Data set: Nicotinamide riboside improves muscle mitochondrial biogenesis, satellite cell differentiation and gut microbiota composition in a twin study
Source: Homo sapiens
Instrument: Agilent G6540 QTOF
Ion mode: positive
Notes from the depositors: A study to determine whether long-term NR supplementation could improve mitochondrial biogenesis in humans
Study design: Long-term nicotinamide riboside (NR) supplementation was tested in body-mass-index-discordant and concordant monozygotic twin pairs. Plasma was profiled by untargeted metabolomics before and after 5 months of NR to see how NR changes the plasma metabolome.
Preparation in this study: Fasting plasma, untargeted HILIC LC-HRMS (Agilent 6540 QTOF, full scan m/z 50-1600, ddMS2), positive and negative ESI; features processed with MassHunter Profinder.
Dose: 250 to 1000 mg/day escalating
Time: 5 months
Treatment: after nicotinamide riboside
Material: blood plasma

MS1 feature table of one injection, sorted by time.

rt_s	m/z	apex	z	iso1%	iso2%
709	410.347	6.8e2	-	-	-
709	107.070	5.8e2	-	-	-
709	498.400	4.5e2	-	-	-
709	388.257	4.3e2	-	-	-
709	144.138	4.2e2	-	-	-
709	234.097	6.9e2	-	-	-
709	178.123	4.1e2	-	-	-
710	213.196	7.6e2	-	-	-
710	200.165	5.7e2	-	-	-
710	440.386	5.5e2	-	-	-
710	703.536	4.0e2	-	-	-
711	235.132	5.0e2	-	-	-
711	452.355	4.4e2	-	-	-
711	127.087	4.4e2	-	-	-
711	251.185	9.3e2	-	-	-
711	309.298	7.9e2	-	-	-
711	337.324	7.5e2	-	-	-
711	601.475	4.5e2	-	-	-
711	572.452	4.1e2	-	-	-
711	542.424	4.1e2	-	-	-
711	116.070	4.0e2	-	-	-
711	421.353	3.9e2	-	-	-
711	341.358	3.7e2	-	-	-
712	139.050	1.0e3	-	-	-
712	300.204	6.5e2	-	-	-
712	153.101	6.2e2	-	-	-
712	212.175	5.9e2	-	-	-
712	156.138	4.9e2	-	-	-
712	182.963	4.0e2	-	-	-
712	137.070	7.3e2	-	-	-
712	145.076	5.5e2	-	-	-
712	367.376	4.4e2	-	-	-
712	514.418	3.9e2	-	-	-
712	466.375	3.9e2	-	-	-
712	566.570	3.7e2	-	-	-
713	372.274	7.9e2	-	-	-
713	256.264	6.5e2	-	-	-
713	123.055	6.4e2	-	-	-
713	716.551	5.6e2	-	-	-
713	157.170	5.4e2	-	-	-
713	498.400	5.1e2	-	-	-
713	121.088	4.4e2	-	-	-
713	732.549	4.2e2	-	-	-
713	141.103	4.0e2	-	-	-
714	155.117	7.5e2	-	-	-
714	138.103	5.2e2	-	-	-
714	272.258	4.7e2	-	-	-
714	208.135	4.6e2	-	-	-
714	297.242	4.6e2	-	-	-
714	223.218	3.9e2	-	-	-
715	347.315	6.3e2	-	-	-
715	147.055	5.8e2	-	-	-
715	319.286	5.0e2	-	-	-
715	366.317	4.4e2	-	-	-
715	484.394	4.2e2	-	-	-
715	242.151	4.0e2	-	-	-
715	172.097	5.5e2	-	-	-
715	181.170	5.4e2	-	-	-
715	223.180	4.6e2	-	-	-
715	711.211	4.0e2	-	-	-
716	440.380	7.4e2	-	-	-
716	566.564	6.1e2	-	-	-
716	396.360	5.5e2	-	-	-
716	167.117	4.6e2	-	-	-
716	196.128	4.1e2	-	-	-
716	508.542	4.1e2	-	-	-
716	349.295	3.8e2	-	-	-
717	679.515	5.9e2	-	-	-
717	354.340	4.4e2	-	-	-
717	223.989	4.6e2	-	-	-
717	298.046	3.8e2	-	-	-
718	137.072	9.1e2	-	-	-
718	251.156	6.7e2	-	-	-
718	703.540	4.7e2	-	-	-
718	207.159	4.1e2	-	-	-
718	288.253	4.1e2	-	-	-
718	184.144	4.0e2	-	-	-
719	224.129	6.2e2	-	-	-
719	410.348	5.7e2	-	-	-
719	392.338	4.0e2	-	-	-
719	268.151	3.9e2	-	-	-
719	136.051	7.9e2	-	-	-
719	454.373	7.8e2	-	-	-
719	334.308	7.2e2	-	-	-
719	426.362	4.9e2	-	-	-
719	255.204	4.6e2	-	-	-
720	378.328	7.8e2	-	-	-
720	272.257	5.4e2	-	-	-
720	585.476	4.9e2	-	-	-
720	202.181	4.7e2	-	-	-
720	484.408	4.3e2	-	-	-
720	252.208	4.7e2	-	-	-
720	146.060	4.2e2	-	-	-
720	200.199	4.1e2	-	-	-
721	133.081	5.9e2	-	-	-
721	283.174	5.6e2	-	-	-
722	169.131	4.2e2	-	-	-
722	115.086	3.7e2	-	-	-
722	200.165	8.0e2	-	-	-
722	171.101	4.7e2	-	-	-
